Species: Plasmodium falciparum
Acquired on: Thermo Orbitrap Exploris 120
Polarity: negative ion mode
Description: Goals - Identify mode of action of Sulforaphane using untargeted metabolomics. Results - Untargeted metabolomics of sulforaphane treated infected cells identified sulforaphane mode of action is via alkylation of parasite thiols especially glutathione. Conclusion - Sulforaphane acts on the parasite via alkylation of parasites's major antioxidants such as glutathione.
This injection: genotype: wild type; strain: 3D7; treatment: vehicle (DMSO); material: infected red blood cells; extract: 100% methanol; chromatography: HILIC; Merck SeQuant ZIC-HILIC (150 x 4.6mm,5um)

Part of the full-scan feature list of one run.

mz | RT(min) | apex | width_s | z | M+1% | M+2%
663.619 | 14.45 | 1.0e5 | 23 | - | - | -
744.597 | 14.45 | 8.6e4 | 20 | - | - | -
790.508 | 14.45 | 8.5e4 | 25 | - | - | -
894.532 | 14.45 | 6.6e4 | 16 | 1 | 71 | -
650.598 | 14.46 | 2.5e5 | 27 | - | - | -
750.554 | 14.46 | 1.6e5 | 24 | - | - | -
224.166 | 14.46 | 1.5e5 | 58 | - | - | -
774.598 | 14.46 | 1.2e5 | 20 | - | - | -
75.278 | 14.46 | 1.1e5 | 38 | - | - | -
952.465 | 14.46 | 7.0e4 | 19 | - | - | -
117.963 | 14.46 | 6.7e4 | 27 | - | - | -
116.929 | 14.48 | 2.0e5 | 5 | - | - | -
254.872 | 14.48 | 1.5e5 | 20 | - | - | -
118.918 | 14.48 | 9.9e4 | 9 | - | - | -
194.906 | 14.48 | 5.9e4 | 9 | - | - | -
679.504 | 14.49 | 2.1e5 | 46 | 1 | 22 | -
714.596 | 14.49 | 1.8e5 | 25 | 1 | 24 | -
156.913 | 14.49 | 1.7e5 | 20 | - | - | -
812.554 | 14.49 | 1.5e5 | 23 | - | - | -
525.707 | 14.49 | 8.8e4 | 25 | 1 | 54 | -
616.638 | 14.49 | 6.7e4 | 26 | - | - | -
764.575 | 14.49 | 6.4e4 | 23 | - | - | -
436.774 | 14.51 | 5.5e5 | 32 | - | - | -
514.334 | 14.51 | 3.2e5 | 29 | - | - | -
614.640 | 14.51 | 2.5e5 | 27 | - | - | -
438.772 | 14.51 | 2.1e5 | 31 | - | - | -
162.947 | 14.51 | 1.8e5 | 27 | - | - | -
200.903 | 14.51 | 1.6e5 | 20 | - | - | -
890.465 | 14.51 | 1.4e5 | 26 | - | - | -
694.619 | 14.51 | 1.3e5 | 20 | 1 | 52 | -
141.974 | 14.51 | 1.2e5 | 18 | - | - | -
538.728 | 14.51 | 1.1e5 | 32 | - | - | -
693.619 | 14.51 | 1.0e5 | 21 | - | - | -
260.906 | 14.51 | 9.5e4 | 22 | - | - | -
624.664 | 14.51 | 9.3e4 | 22 | - | - | -
240.857 | 14.51 | 8.8e4 | 16 | - | - | -
320.062 | 14.51 | 8.7e4 | 6 | - | - | -
645.640 | 14.51 | 7.8e4 | 22 | - | - | -
378.769 | 14.51 | 7.2e4 | 21 | - | - | -
913.511 | 14.51 | 6.9e4 | 23 | - | - | -
1028.376 | 14.51 | 6.7e4 | 25 | - | - | -
118.958 | 14.52 | 4.6e5 | 26 | - | - | -
574.686 | 14.52 | 3.0e5 | 27 | - | - | -
536.730 | 14.52 | 2.7e5 | 29 | - | - | -
636.686 | 14.52 | 1.9e5 | 30 | - | - | -
74.968 | 14.52 | 1.7e5 | 25 | - | - | -
626.662 | 14.52 | 6.5e4 | 20 | - | - | -
990.421 | 14.52 | 6.4e4 | 22 | - | - | -
177.931 | 14.52 | 5.9e4 | 21 | - | - | -
476.727 | 14.54 | 2.0e5 | 31 | - | - | -
172.926 | 14.54 | 2.0e5 | 21 | - | - | -
743.597 | 14.54 | 8.7e4 | 17 | - | - | -
776.597 | 14.54 | 8.2e4 | 26 | 1 | 23 | -
928.420 | 14.54 | 7.5e4 | 23 | - | - | -
926.421 | 14.54 | 7.2e4 | 27 | - | - | -
813.554 | 14.54 | 6.6e4 | 24 | - | - | -
296.824 | 14.54 | 6.4e4 | 20 | - | - | -
430.740 | 14.55 | 6.6e5 | 32 | 1 | 4 | 42
474.730 | 14.55 | 5.0e5 | 32 | - | - | -
376.771 | 14.55 | 4.5e5 | 31 | - | - | -
674.642 | 14.55 | 3.1e5 | 27 | 1 | 33 | -
216.916 | 14.55 | 2.9e5 | 22 | - | - | -
752.552 | 14.55 | 1.5e5 | 23 | - | - | -
888.466 | 14.55 | 1.4e5 | 26 | 1 | 25 | -
814.553 | 14.55 | 1.4e5 | 22 | - | - | -
298.861 | 14.55 | 1.1e5 | 22 | - | - | -
210.882 | 14.55 | 1.1e5 | 20 | - | - | -
736.643 | 14.55 | 7.9e4 | 27 | - | - | -
161.953 | 14.55 | 6.8e4 | 19 | - | - | -
130.975 | 14.55 | 6.6e4 | 26 | - | - | -
782.553 | 14.55 | 6.5e4 | 16 | - | - | -
664.618 | 14.55 | 6.4e4 | 23 | - | - | -
238.865 | 14.55 | 6.3e4 | 24 | - | - | -
876.553 | 14.55 | 6.1e4 | 24 | - | - | -
612.642 | 14.57 | 4.0e5 | 28 | 1 | 19 | -
712.598 | 14.57 | 2.4e5 | 27 | - | - | -
652.596 | 14.57 | 1.8e5 | 27 | - | - | -
850.510 | 14.57 | 1.3e5 | 26 | 1 | 42 | 82
625.663 | 14.57 | 1.3e5 | 23 | - | - | -
788.509 | 14.57 | 1.1e5 | 22 | - | - | -
863.531 | 14.57 | 8.9e4 | 7 | 1 | 58 | -
914.510 | 14.57 | 8.7e4 | 16 | - | - | -
398.818 | 14.57 | 7.1e4 | 27 | - | - | -
682.596 | 14.57 | 6.1e4 | 18 | - | - | -
751.553 | 14.57 | 5.9e4 | 16 | - | - | -
576.684 | 14.58 | 1.8e5 | 27 | - | - | -
644.641 | 14.58 | 1.5e5 | 17 | - | - | -
568.652 | 14.58 | 1.1e5 | 30 | - | - | -
638.684 | 14.58 | 1.0e5 | 32 | - | - | -
516.681 | 14.58 | 8.7e4 | 31 | - | - | -
794.576 | 14.58 | 7.9e4 | 19 | - | - | -
912.512 | 14.60 | 8.6e4 | 21 | - | - | -
676.641 | 14.61 | 1.9e5 | 28 | - | - | -
593.663 | 14.61 | 9.2e4 | 18 | - | - | -
524.708 | 14.61 | 9.0e4 | 27 | - | - | -
451.350 | 14.61 | 6.9e4 | 48 | - | - | -
844.553 | 14.63 | 6.4e4 | 21 | 1 | 73 | -
763.575 | 14.64 | 6.8e4 | 24 | - | - | -
451.312 | 14.77 | 6.6e4 | 15 | - | - | -
133.014 | 14.80 | 6.6e5 | 7 | - | - | -
